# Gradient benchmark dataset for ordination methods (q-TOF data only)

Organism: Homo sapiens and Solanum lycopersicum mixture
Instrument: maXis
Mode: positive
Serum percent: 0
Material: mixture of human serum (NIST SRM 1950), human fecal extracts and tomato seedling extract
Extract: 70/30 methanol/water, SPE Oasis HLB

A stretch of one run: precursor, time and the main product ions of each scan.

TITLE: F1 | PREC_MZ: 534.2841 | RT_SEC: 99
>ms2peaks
97.0271/0.11
112.0754/0.38
115.0366/0.07
124.1083/0.09
127.0370/0.20
140.1085/0.14
145.0490/0.12
161.1327/0.14
253.1945/0.08
255.2065/0.13
322.1129/0.06
386.2134/0.06
414.3352/0.77
415.3365/0.45
479.1373/0.13
527.7637/1.00
528.2628/0.36
528.7595/0.07

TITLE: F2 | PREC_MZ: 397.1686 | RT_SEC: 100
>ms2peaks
91.0533/0.08
115.9593/0.23
117.0702/0.07
118.0630/0.15
130.0679/0.09
133.9691/0.09
162.0850/0.07
164.0711/0.26
182.0433/0.07
190.0864/1.00
191.0890/0.11
248.1020/0.06
266.1057/0.09
351.1704/0.79
352.1747/0.30
373.9693/0.11
393.9638/0.07
397.1721/0.10

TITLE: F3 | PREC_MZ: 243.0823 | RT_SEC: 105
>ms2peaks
103.0519/0.04
118.0610/0.05
130.0639/0.09
145.0741/0.35
155.0466/0.09
157.0683/0.05
170.0706/0.35
172.0868/1.00
173.0879/0.08
183.0455/0.07
198.0663/0.95
199.0392/0.04
199.0684/0.22
200.0768/0.26
216.0749/0.52
217.0798/0.11
227.0322/0.06
243.0858/0.42

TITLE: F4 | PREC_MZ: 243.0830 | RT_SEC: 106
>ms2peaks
103.0526/0.08
116.0482/0.04
118.0648/0.06
130.0622/0.08
145.0752/0.24
157.0637/0.05
170.0706/0.28
172.0864/1.00
173.0905/0.14
190.0977/0.04
198.0650/0.90
199.0681/0.15
200.0817/0.12
216.0760/0.67
217.0784/0.07

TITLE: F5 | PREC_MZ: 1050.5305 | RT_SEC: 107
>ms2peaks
145.0478/0.19
163.0619/0.23
255.2126/0.27
259.0805/0.12
273.2221/0.52
295.1023/0.14
325.1141/0.22
385.3189/0.10
396.3263/0.08
414.3358/0.18
415.3287/0.11
432.3456/0.27
435.2736/0.14
576.3821/0.08
594.3974/0.14
1032.5383/1.00
1033.5400/0.60
1034.5297/0.25

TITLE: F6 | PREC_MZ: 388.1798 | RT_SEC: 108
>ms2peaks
105.0661/0.09
112.0841/0.19
133.0624/0.62
134.0714/0.09
137.0670/0.15
151.0382/0.09
154.0514/0.07
163.0763/0.15
191.0691/1.00
192.0723/0.16
203.0795/0.10
233.0905/0.08
245.0937/0.06
311.1322/0.12
353.1445/0.15
370.1779/0.07
371.1574/0.08
388.1853/0.39

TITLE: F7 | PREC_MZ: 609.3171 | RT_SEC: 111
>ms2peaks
120.0833/0.05
123.0425/0.10
163.0330/0.04
189.1387/0.08
207.1507/0.06
215.1381/0.06
221.1412/0.04
222.1112/1.00
223.1129/0.14
293.1867/0.26
294.1892/0.05
371.1963/0.08
591.2675/0.04
591.3340/0.05
593.3934/0.04

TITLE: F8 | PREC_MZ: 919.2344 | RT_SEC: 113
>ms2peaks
167.0307/0.09
177.0527/0.51
178.0560/0.04
245.0840/0.11
291.0883/0.21
303.0490/1.00
304.0517/0.19
465.1014/0.04

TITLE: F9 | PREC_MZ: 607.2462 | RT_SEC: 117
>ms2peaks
86.0985/0.34
120.0819/0.38
197.0789/0.37
201.0863/0.34
222.1133/0.65
223.1147/0.39
256.0603/0.32
271.0533/0.42
339.2173/0.38
345.1457/0.31
403.1559/0.32
417.1716/1.00
605.2596/0.30

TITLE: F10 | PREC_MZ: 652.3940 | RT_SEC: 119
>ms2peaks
147.0451/0.07
161.1288/0.09
165.0939/0.07
178.1260/0.08
215.1771/0.11
255.2133/0.44
256.2136/0.09
435.2728/0.28
545.3461/0.48
546.3492/0.16
574.3459/0.12
574.3753/0.17
575.3709/0.13
592.3828/1.00
593.3805/0.45
594.3958/0.08
634.3952/0.25
635.4000/0.15

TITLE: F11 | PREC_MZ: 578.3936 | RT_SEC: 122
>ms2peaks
107.0848/0.05
114.0874/0.09
124.1111/0.05
126.1243/0.05
145.0486/0.05
145.0987/0.08
147.1160/0.08
159.1167/0.06
161.1317/0.39
162.1362/0.04
255.2100/1.00
256.2139/0.16
273.2206/0.11
435.2719/0.15
436.2805/0.04
560.3947/0.36
561.3931/0.12
576.3914/0.15

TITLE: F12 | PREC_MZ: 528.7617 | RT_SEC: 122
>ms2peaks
97.0255/0.25
115.0351/0.15
119.0866/0.22
124.1101/0.31
125.0955/0.16
126.1257/0.14
145.0468/0.22
145.0977/0.43
147.1153/0.20
161.1331/0.98
255.2104/0.62
347.0966/0.18
398.3519/0.25
416.3507/1.00
417.3537/0.44
457.2084/0.57
479.1436/0.36
519.7640/0.27

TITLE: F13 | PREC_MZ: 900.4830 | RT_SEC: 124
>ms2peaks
126.0912/0.05
145.0296/0.06
167.0350/0.09
215.1757/0.07
243.0606/0.05
255.2087/0.11
287.0537/0.09
302.1660/0.05
414.3219/0.09
505.1001/0.06
505.2224/0.06
524.9241/0.05
576.3843/0.05
595.1132/0.06
622.0198/0.07
900.4929/1.00

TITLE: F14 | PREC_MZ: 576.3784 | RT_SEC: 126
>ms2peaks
91.0384/0.08
97.0255/0.06
131.0812/0.06
133.1020/0.07
135.1140/0.06
142.1207/0.13
147.1167/0.17
161.1299/0.26
162.1279/0.09
173.1323/0.07
215.1760/0.07
255.2106/1.00
256.2140/0.26
273.2203/0.19
396.3217/0.28
414.3343/0.22
415.3463/0.06
435.2751/0.22

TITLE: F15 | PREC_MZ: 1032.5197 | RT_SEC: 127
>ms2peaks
133.0499/0.41
147.0424/0.47
163.0437/0.35
163.0649/0.44
177.0573/0.48
255.2132/0.94
273.2084/0.39
396.3435/0.40
414.3318/1.00
415.3446/0.66
511.0851/0.39
520.4677/0.33
583.2482/0.40
683.3333/0.34
1029.4884/0.57

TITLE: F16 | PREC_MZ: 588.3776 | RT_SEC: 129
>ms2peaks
127.0358/0.10
134.0952/0.46
136.1114/0.35
140.1062/0.09
145.0514/0.06
145.1017/0.09
147.1169/0.12
159.1147/0.10
161.1305/0.15
255.2128/0.55
425.1703/0.07
435.2789/0.10
558.0182/0.15
570.3784/1.00
571.3843/0.43
572.3659/0.06
572.3979/0.09
573.3999/0.07

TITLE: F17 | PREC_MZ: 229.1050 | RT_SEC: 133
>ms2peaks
107.0500/0.05
118.0660/0.11
118.9441/0.05
124.0485/0.06
157.0740/0.06
159.0902/0.73
160.0952/0.05
169.0712/0.05
171.0792/0.21
174.1057/0.06
175.0854/0.11
184.0847/0.08
186.1003/1.00
187.1052/0.18
201.1132/0.10
202.0898/0.06
213.9718/0.05
229.1081/0.31

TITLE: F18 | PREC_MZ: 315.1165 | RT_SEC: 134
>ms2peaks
105.0688/0.13
107.0477/0.45
121.0638/0.07
123.0433/0.45
133.0642/1.00
134.0670/0.15
137.0571/0.07
145.0629/0.50
149.0593/0.26
161.0591/0.18
165.0521/0.06
177.0510/0.05
233.0979/0.07
236.0826/0.05
251.1060/0.08
261.0891/0.06
264.0763/0.06
279.0978/0.11

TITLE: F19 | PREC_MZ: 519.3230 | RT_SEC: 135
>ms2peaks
135.1147/0.23
145.1004/0.21
147.1141/0.37
161.1281/0.22
163.1444/0.25
173.1338/0.18
175.1479/0.46
185.1345/0.22
187.1475/1.00
188.1496/0.19
191.1434/0.38
201.1629/0.92
203.1406/0.18
215.1500/0.21
235.1368/0.26
391.2998/0.44
409.3079/0.29
437.3068/0.19

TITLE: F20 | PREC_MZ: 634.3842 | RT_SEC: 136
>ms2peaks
131.0834/0.04
149.0952/0.15
157.0978/0.08
163.1110/0.07
253.1943/0.51
254.1986/0.07
271.2050/0.19
433.2566/0.15
545.3445/0.16
546.3539/0.07
556.3614/0.07
574.3729/1.00
575.3757/0.39
576.3818/0.06
616.3862/0.08
617.3920/0.04

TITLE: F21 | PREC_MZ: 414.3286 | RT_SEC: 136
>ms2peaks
114.0897/0.15
124.1121/0.28
147.1160/0.41
159.1176/0.16
161.1297/0.18
211.1434/0.15
238.1070/0.14
253.1964/1.00
255.2096/0.25
271.2039/0.73
294.1352/0.41
295.1392/0.26
333.1073/0.13
371.0344/0.13
396.3269/0.70
397.3182/0.15
397.3405/0.16
398.3286/0.14

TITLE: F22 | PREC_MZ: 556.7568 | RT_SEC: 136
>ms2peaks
121.1006/0.15
131.0858/0.21
145.0474/0.24
149.0949/0.61
157.1007/0.31
159.1145/0.15
163.1099/0.19
253.1947/0.63
254.1991/0.16
271.2045/0.19
412.3196/0.29
456.2010/0.56
456.7012/0.24
472.3397/0.20
517.7496/0.14
526.7543/1.00
527.2559/0.75
527.7605/0.26

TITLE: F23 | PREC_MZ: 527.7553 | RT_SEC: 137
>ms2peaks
126.1264/0.13
127.0373/0.08
145.0481/0.20
147.1150/0.11
157.0999/0.23
159.1150/0.10
253.1948/0.35
254.1986/0.10
396.3242/0.08
414.3356/0.65
415.3394/0.20
456.1974/0.51
456.7000/0.21
461.7418/0.18
479.1378/0.15
518.7578/1.00
519.2578/0.64
519.7603/0.26

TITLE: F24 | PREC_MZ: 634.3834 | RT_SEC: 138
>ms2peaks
131.0841/0.12
147.1168/0.10
149.0946/0.19
157.0997/0.11
163.1111/0.09
253.1945/0.68
254.1974/0.16
255.2091/0.22
271.2058/0.25
433.2566/0.16
435.2687/0.10
545.3490/0.18
556.3636/0.09
574.3736/1.00
575.3762/0.38
576.3866/0.55
577.3906/0.10
616.3820/0.11

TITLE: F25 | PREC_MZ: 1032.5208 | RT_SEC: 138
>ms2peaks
115.0373/0.06
127.0371/0.06
133.0496/0.06
145.0482/0.18
163.0588/0.17
253.1946/0.25
271.2051/0.12
295.1009/0.10
325.1115/0.07
396.3251/0.59
397.3294/0.18
414.3357/1.00
415.3392/0.28
576.3886/0.45
577.3915/0.14
870.4796/0.08
900.4930/0.07
1014.5293/0.06

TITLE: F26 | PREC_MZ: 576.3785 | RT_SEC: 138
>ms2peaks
109.0993/0.06
114.0898/0.12
121.0996/0.07
124.1103/0.07
126.1260/0.10
133.0995/0.06
147.1158/0.14
157.0999/0.32
159.1150/0.12
171.1152/0.06
253.1943/1.00
254.1976/0.19
271.2053/0.22
396.3252/0.06
433.2581/0.09
558.3784/0.87
559.3797/0.31
560.3831/0.06

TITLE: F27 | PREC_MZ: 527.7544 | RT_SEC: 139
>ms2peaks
115.0367/0.11
126.1259/0.12
127.0380/0.16
145.0485/0.19
147.1154/0.11
157.1000/0.30
253.1953/0.44
271.2064/0.11
414.3364/0.65
415.3386/0.20
446.7369/0.11
456.1982/0.54
456.6989/0.26
461.7418/0.22
479.1373/0.23
518.7585/1.00
519.2581/0.61
519.7574/0.21

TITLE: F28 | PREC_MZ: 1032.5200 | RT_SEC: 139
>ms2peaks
115.0365/0.07
133.0492/0.06
145.0482/0.18
163.0596/0.19
253.1944/0.24
254.1947/0.07
271.2019/0.09
295.1030/0.08
325.1124/0.07
396.3263/0.49
397.3282/0.15
414.3353/1.00
415.3382/0.26
576.3883/0.47
577.3895/0.13
870.4822/0.06
900.4968/0.10
1014.5241/0.06

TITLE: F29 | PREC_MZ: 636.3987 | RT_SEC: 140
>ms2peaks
149.0948/0.10
161.1318/0.07
163.1112/0.06
255.2101/0.39
256.2135/0.07
273.2208/0.07
435.2733/0.27
436.2766/0.08
547.3616/0.17
548.3649/0.06
558.3788/0.06
576.3880/1.00
577.3917/0.37
578.3943/0.06
618.3979/0.09

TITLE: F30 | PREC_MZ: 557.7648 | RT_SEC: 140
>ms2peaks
131.0844/0.05
149.0954/0.13
161.1316/0.15
163.1108/0.07
255.2100/0.09
414.3361/0.07
457.2053/0.62
457.7071/0.27
458.2096/0.10
513.2505/0.05
518.7579/0.09
519.2547/0.14
519.7554/0.05
527.7633/1.00
528.2646/0.53
528.7666/0.19
529.2673/0.05
548.7676/0.06

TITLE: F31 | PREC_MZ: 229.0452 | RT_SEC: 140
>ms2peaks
128.0603/0.36
129.0672/0.14
131.0484/0.12
139.0535/0.19
155.0574/0.09
157.0639/1.00
158.0685/0.11
168.0557/0.06
173.0583/0.05
184.0509/0.13
185.0584/0.23
186.0617/0.07

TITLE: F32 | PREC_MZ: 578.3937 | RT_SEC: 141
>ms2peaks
114.0894/0.06
147.1154/0.06
157.0996/0.05
159.1153/0.05
161.1319/0.13
253.1948/0.14
255.2098/0.39
256.2148/0.08
273.2214/0.06
435.2751/0.11
558.3774/0.11
559.3852/0.05
560.3934/0.24
561.3962/0.09
576.3882/1.00

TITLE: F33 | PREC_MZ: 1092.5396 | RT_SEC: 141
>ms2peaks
145.0486/0.08
149.0946/0.05
163.0593/0.11
255.2109/0.11
273.2213/0.09
295.1037/0.04
385.3119/0.04
414.3342/0.05
1032.5372/1.00
1033.5398/0.52
1034.5443/0.19
1074.5453/0.04

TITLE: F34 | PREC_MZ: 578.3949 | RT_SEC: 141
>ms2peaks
114.0897/0.09
126.1260/0.06
145.1001/0.05
147.1153/0.10
159.1157/0.06
161.1314/0.28
173.1314/0.05
255.2100/1.00
256.2133/0.19
273.2210/0.13
435.2729/0.25
436.2762/0.07
560.3933/0.69
561.3954/0.25
562.3973/0.05
576.3878/0.06

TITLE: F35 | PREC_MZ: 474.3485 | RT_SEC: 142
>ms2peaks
107.0828/0.05
145.0978/0.05
147.1155/0.07
149.0943/0.17
161.1317/0.22
162.1332/0.05
163.1104/0.10
255.2105/0.28
256.2153/0.06
273.2198/1.00
274.2254/0.15
385.3110/0.16
386.3152/0.06
396.3315/0.10
414.3365/0.73
415.3393/0.21
416.3474/0.05
456.3449/0.11

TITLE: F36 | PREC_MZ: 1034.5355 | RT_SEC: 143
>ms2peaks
115.0374/0.09
133.0486/0.08
145.0480/0.24
163.0589/0.28
255.2104/0.28
273.2209/0.31
295.1018/0.11
325.1129/0.09
398.3404/0.26
416.3512/1.00
417.3551/0.26
435.2728/0.16
578.4041/0.43
579.4068/0.14
1016.5452/0.11

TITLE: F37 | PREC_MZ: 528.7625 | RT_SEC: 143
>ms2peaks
97.0273/0.09
115.0376/0.09
126.1265/0.12
127.0370/0.11
145.0488/0.18
147.1154/0.10
161.1315/0.38
255.2097/0.32
416.3517/0.70
417.3567/0.19
457.2055/0.90
457.7071/0.40
458.2081/0.13
462.7502/0.19
479.1366/0.16
519.7668/1.00
520.2661/0.63
520.7668/0.24

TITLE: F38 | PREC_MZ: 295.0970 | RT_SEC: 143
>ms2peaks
85.0266/0.54
87.0418/0.07
97.0268/1.00
98.0303/0.05
99.0418/0.05
103.0394/0.09
109.0254/0.12
115.0374/0.50
127.0382/0.22
133.0488/0.10
145.0498/0.16
211.0594/0.06

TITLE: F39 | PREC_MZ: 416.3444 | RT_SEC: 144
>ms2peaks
107.0839/0.06
114.0899/0.08
124.1108/0.07
126.1261/0.11
133.0993/0.06
145.1001/0.07
147.1157/0.17
159.1156/0.12
161.1314/1.00
162.1347/0.13
173.1313/0.08
255.2104/0.69
256.2140/0.12
273.2210/0.89
274.2236/0.17
294.1356/0.08
398.3407/0.78
399.3434/0.22

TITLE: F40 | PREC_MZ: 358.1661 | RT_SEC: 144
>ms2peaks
97.0267/0.24
98.9734/0.28
147.1167/0.23
158.9959/0.38
161.1308/1.00
170.9949/0.25
173.1307/0.22
177.0063/0.21
182.0327/0.16
189.0057/0.22
201.0045/0.62
219.0159/0.72
237.0274/0.94
255.2094/0.51
261.0265/0.45
273.2227/0.26
279.0374/0.40
316.2601/0.19

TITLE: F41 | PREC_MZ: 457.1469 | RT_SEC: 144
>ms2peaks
85.0273/0.35
97.0270/0.62
109.0269/0.26
115.0377/0.62
127.0379/0.73
128.0422/0.07
133.0479/0.25
145.0479/1.00
146.0521/0.06
163.0572/0.16
199.0742/0.16
211.0624/0.05
223.0589/0.09
241.0714/0.20
259.0816/0.10
295.1017/0.08
377.1005/0.07
398.3393/0.07

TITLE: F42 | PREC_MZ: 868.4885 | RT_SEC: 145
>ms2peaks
866.4875/1.00

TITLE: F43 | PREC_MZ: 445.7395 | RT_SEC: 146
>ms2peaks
98.0950/0.09
145.0145/0.05
163.0249/0.05
189.0400/0.08
207.0536/0.06
233.0693/0.11
251.0805/0.09
273.2209/0.05
277.0951/0.05
398.3409/1.00
399.3427/0.31
400.3468/0.06
430.3307/0.14

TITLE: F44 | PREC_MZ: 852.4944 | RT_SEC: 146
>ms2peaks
850.4935/1.00

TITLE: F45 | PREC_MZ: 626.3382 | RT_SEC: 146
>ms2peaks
133.0846/0.08
177.1103/0.07
478.9931/0.05
541.0094/0.11
559.0181/0.04
622.0323/0.05
623.0317/1.00
624.0343/0.30

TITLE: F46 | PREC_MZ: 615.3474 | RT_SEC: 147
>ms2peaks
87.0446/0.07
89.0581/0.27
116.0676/0.06
117.0931/0.07
133.0843/1.00
134.0860/0.06
135.0931/0.06
145.0509/0.07
175.0943/0.07
177.1120/0.74
188.1058/0.09
221.1364/0.20
225.0862/0.07
243.1175/0.07
325.1070/0.07
463.2561/0.08
481.2654/0.09
560.3911/0.08

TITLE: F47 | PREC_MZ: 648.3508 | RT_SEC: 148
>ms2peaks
89.0585/0.16
133.0844/1.00
144.0771/0.61
166.0890/0.31
177.1106/0.55
188.1012/0.25
221.1379/0.23
645.3533/0.40
645.8548/0.32
646.3529/0.26

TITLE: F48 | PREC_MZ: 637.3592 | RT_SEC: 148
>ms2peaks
89.0568/0.26
117.0893/0.08
133.0848/1.00
134.0902/0.10
144.0755/0.10
175.0961/0.08
177.1108/0.64
199.0919/0.07
221.1403/0.22
255.2095/0.12
265.1627/0.07
283.1742/0.11
287.1486/0.08
309.1932/0.09
331.1742/0.06
435.2753/0.06
576.3892/0.20
577.3894/0.10

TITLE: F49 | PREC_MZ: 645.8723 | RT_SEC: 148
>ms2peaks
89.0584/0.25
131.0673/0.07
133.0844/1.00
144.0768/0.27
166.0914/0.12
177.1098/0.60
178.1158/0.13
188.1029/0.15
199.1301/0.06
210.1167/0.09
221.1402/0.30
283.1701/0.05
309.1913/0.06
331.1750/0.07
523.2732/0.06
567.3032/0.06
613.3419/0.07
644.0165/0.08

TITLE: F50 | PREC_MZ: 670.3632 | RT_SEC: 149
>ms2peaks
89.0579/0.22
133.0846/1.00
144.0747/0.65
166.0895/0.30
177.1114/0.72
188.1024/0.33
210.1160/0.20
221.1377/0.28
667.3648/0.74
667.8710/0.79
668.3721/0.35

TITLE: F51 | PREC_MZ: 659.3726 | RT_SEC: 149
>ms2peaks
89.0584/0.28
102.0669/0.08
117.0887/0.06
131.0688/0.10
133.0844/1.00
134.0875/0.09
144.0769/0.16
166.0898/0.07
177.1116/0.80
178.1149/0.08
221.1381/0.24
283.1721/0.12
287.1467/0.08
309.1896/0.08
331.1749/0.06
375.2000/0.06
479.2445/0.07
657.3581/0.08

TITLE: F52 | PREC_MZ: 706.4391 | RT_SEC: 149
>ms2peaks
704.4351/1.00

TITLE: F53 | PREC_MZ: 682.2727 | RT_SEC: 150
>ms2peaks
147.0429/0.11
175.0387/0.04
179.0689/0.12
207.0642/0.32
221.0804/1.00
222.0828/0.11
623.2130/0.05

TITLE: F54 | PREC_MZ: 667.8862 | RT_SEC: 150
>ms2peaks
89.0583/0.14
102.0669/0.04
117.0906/0.04
124.0772/0.07
131.0685/0.08
133.0848/1.00
134.0882/0.06
144.0770/0.19
166.0902/0.08
175.0976/0.04
177.1111/0.47
188.0998/0.13
221.1376/0.11
265.1621/0.05
283.1769/0.08
622.0300/0.10

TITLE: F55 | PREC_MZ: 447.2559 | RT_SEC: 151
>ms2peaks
87.0422/0.13
89.0577/0.46
102.0659/0.10
115.0691/0.07
117.0875/0.07
128.0697/0.14
133.0845/1.00
161.1349/0.05
177.1107/0.45
195.1226/0.05
243.1162/0.07
251.0792/0.09
273.2157/0.06
277.0934/0.13
324.1391/0.06
430.3311/0.88
431.3333/0.14
444.3138/0.08

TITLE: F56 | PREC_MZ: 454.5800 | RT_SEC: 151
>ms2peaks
89.0585/0.39
102.0653/0.09
107.0470/0.10
124.0801/0.13
133.0846/1.00
134.0886/0.08
177.1110/0.54
189.0460/0.08
199.0742/0.41
207.0522/0.12
221.1379/0.13
251.0784/0.11
277.0937/0.08
305.1558/0.10
331.1719/0.09
349.1816/0.16
393.2076/0.19
437.2338/0.26

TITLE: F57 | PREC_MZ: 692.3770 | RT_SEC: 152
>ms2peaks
89.0574/0.02
102.0669/0.02
133.0851/0.13
144.0758/0.02
146.0927/0.01
166.0883/0.02
175.0969/0.01
177.1109/0.10
178.1134/0.01
188.1009/0.02
221.1408/0.02
265.1646/0.01
283.1757/0.01
398.0923/0.01
689.3829/0.03
689.8889/0.02
690.3896/0.01
692.3873/1.00

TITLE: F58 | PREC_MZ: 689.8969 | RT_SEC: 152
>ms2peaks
89.0574/0.27
102.0658/0.10
124.0785/0.11
131.0701/0.05
133.0843/1.00
144.0757/0.12
146.0930/0.08
155.0975/0.06
166.0911/0.06
175.0961/0.06
177.1107/0.55
199.1220/0.05
221.1389/0.13
265.1632/0.05
283.1755/0.05

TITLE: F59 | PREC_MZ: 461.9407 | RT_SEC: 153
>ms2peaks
87.0421/0.19
89.0590/0.95
102.0685/0.10
113.0540/0.06
115.0763/0.07
124.0796/0.05
131.0670/0.08
133.0841/1.00
134.0901/0.06
159.0988/0.05
175.0952/0.05
177.1109/0.64
221.1406/0.06
231.0993/0.05
251.0763/0.07
259.0802/0.05
283.1744/0.07
321.1205/0.06

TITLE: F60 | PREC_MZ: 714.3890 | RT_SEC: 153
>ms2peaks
133.0854/0.25
144.0754/0.14
147.0418/0.06
166.0891/0.08
175.0394/0.05
177.1103/0.21
179.0699/0.07
188.1034/0.06
207.0649/0.24
221.1374/0.07
251.0904/1.00
252.0964/0.15
711.3899/0.13
711.8975/0.09
712.2987/0.07
712.3996/0.07

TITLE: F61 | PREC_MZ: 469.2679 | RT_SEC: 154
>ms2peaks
89.0587/0.37
124.0818/0.10
133.0850/1.00
134.0870/0.11
159.0976/0.10
177.1114/0.76
221.1373/0.20
233.0662/0.09
243.1214/0.09
251.0844/0.10
305.1510/0.11
347.1633/0.09
349.1821/0.24
375.1943/0.09
393.2039/0.11
419.2186/0.12
435.2185/0.12
437.2257/0.21

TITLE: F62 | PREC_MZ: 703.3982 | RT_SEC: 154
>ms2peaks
87.0415/0.17
89.0587/0.49
133.0842/1.00
134.0863/0.12
144.0765/0.24
177.1098/0.79
178.1180/0.11
180.1003/0.11
188.1048/0.14
199.0932/0.16
221.1384/0.40
239.1475/0.13
243.1231/0.11
283.1726/0.22
309.1888/0.09
419.2290/0.09
699.3768/0.09
701.3990/0.15

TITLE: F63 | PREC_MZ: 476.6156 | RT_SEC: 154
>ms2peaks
87.0442/0.14
89.0578/0.61
90.0622/0.05
102.0654/0.08
131.0704/0.05
133.0844/1.00
134.0903/0.06
159.1034/0.06
177.1113/0.49
207.0527/0.04
221.1359/0.09
277.0983/0.06

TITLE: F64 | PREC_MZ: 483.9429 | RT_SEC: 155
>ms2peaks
87.0429/0.14
89.0589/0.48
131.0672/0.08
133.0842/1.00
134.0897/0.10
177.1110/0.62
178.1173/0.08
199.0915/0.13
221.1378/0.15
251.0797/0.08
287.1399/0.08
305.1609/0.12
349.1836/0.22
375.1989/0.09
393.2094/0.24
437.2325/0.25
438.2361/0.09
481.2607/0.26

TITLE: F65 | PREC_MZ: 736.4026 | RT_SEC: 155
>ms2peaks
89.0584/0.01
102.0655/0.01
124.0800/0.01
133.0845/0.08
144.0756/0.04
146.0935/0.01
166.0895/0.02
177.1117/0.07
188.1039/0.02
210.1148/0.01
221.1369/0.02
265.1620/0.01
283.1772/0.01
430.3297/0.01
733.4065/0.02
733.9128/0.02
734.4124/0.01
736.4134/1.00

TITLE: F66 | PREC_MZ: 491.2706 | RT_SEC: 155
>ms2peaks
87.0423/0.08
89.0577/0.34
102.0662/0.15
117.0923/0.06
124.0804/0.05
131.0686/0.07
133.0849/1.00
174.0735/0.07
175.0939/0.06
177.1114/0.50
207.0501/0.06
221.1372/0.10
233.0719/0.04
239.1497/0.05
251.0805/0.05
277.0929/0.06
393.2077/0.05
474.3547/0.05

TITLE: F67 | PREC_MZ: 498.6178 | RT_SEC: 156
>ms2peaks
87.0428/0.07
89.0582/0.33
102.0659/0.14
124.0793/0.10
133.0846/1.00
134.0891/0.08
144.0747/0.07
177.1111/0.45
221.1368/0.11
243.1204/0.07
251.0812/0.10
277.0969/0.07
305.1552/0.10
349.1792/0.12
393.2090/0.17
437.2340/0.19
463.2516/0.07
481.2587/0.26

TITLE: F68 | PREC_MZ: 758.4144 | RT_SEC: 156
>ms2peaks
89.0585/0.21
133.0845/1.00
144.0768/0.59
166.0885/0.53
177.1118/0.80
188.1037/0.36
221.1382/0.40
232.1281/0.16
283.1725/0.12
755.4181/0.64
755.9202/0.45
756.4295/0.37
756.9119/0.12

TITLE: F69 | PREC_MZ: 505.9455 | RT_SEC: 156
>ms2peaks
89.0579/0.38
102.0660/0.13
133.0844/1.00
144.0753/0.10
152.0588/0.08
174.0731/0.11
177.1112/0.75
178.1144/0.07
188.1007/0.10
196.0848/0.07
210.1186/0.08
221.1359/0.23
243.1198/0.07
251.0795/0.11
277.0954/0.08
283.1752/0.07
437.2354/0.07
481.2627/0.08

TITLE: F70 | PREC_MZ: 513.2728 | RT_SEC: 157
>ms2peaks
89.0586/0.33
102.0663/0.11
124.0794/0.19
133.0844/1.00
144.0760/0.20
146.0939/0.13
177.1116/0.53
199.0926/0.10
221.1385/0.21
251.0788/0.10
277.0956/0.09
349.1830/0.13
393.2078/0.16
437.2349/0.18
481.2597/0.21
511.2751/0.25
511.6086/0.26
513.2798/0.55

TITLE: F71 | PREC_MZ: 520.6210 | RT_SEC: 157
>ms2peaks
89.0573/0.30
133.0849/1.00
144.0759/0.32
152.0582/0.18
166.0891/0.20
174.0723/0.21
177.1109/0.75
188.1021/0.18
196.0865/0.14
199.0933/0.11
221.1381/0.19
233.0672/0.11
277.0966/0.10
331.1715/0.11
375.1959/0.11
393.2080/0.11
437.2337/0.10
481.2632/0.13

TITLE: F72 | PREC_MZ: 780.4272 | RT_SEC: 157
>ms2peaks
89.0585/0.14
133.0840/1.00
144.0761/0.50
166.0885/0.46
177.1104/0.68
188.1034/0.29
210.1156/0.14
221.1382/0.23
283.1742/0.09
777.4319/0.44
777.9323/0.37
778.4389/0.25

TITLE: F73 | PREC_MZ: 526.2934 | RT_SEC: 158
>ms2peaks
89.0580/0.26
102.0656/0.17
133.0841/1.00
138.0320/0.14
144.0756/0.35
146.0942/0.14
147.0382/0.12
166.0887/0.21
177.1118/0.74
188.1033/0.16
221.1365/0.26
233.0711/0.13
240.1118/0.12
251.0791/0.18
277.0965/0.17
393.2082/0.13
437.2349/0.13
481.2596/0.16

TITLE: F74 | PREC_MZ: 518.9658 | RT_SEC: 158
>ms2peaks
87.0428/0.06
89.0578/0.26
102.0662/0.18
124.0805/0.09
131.0685/0.04
133.0844/1.00
134.0885/0.06
144.0763/0.09
146.0935/0.05
152.0587/0.04
166.0897/0.05
177.1109/0.43
196.0883/0.05
221.1385/0.12
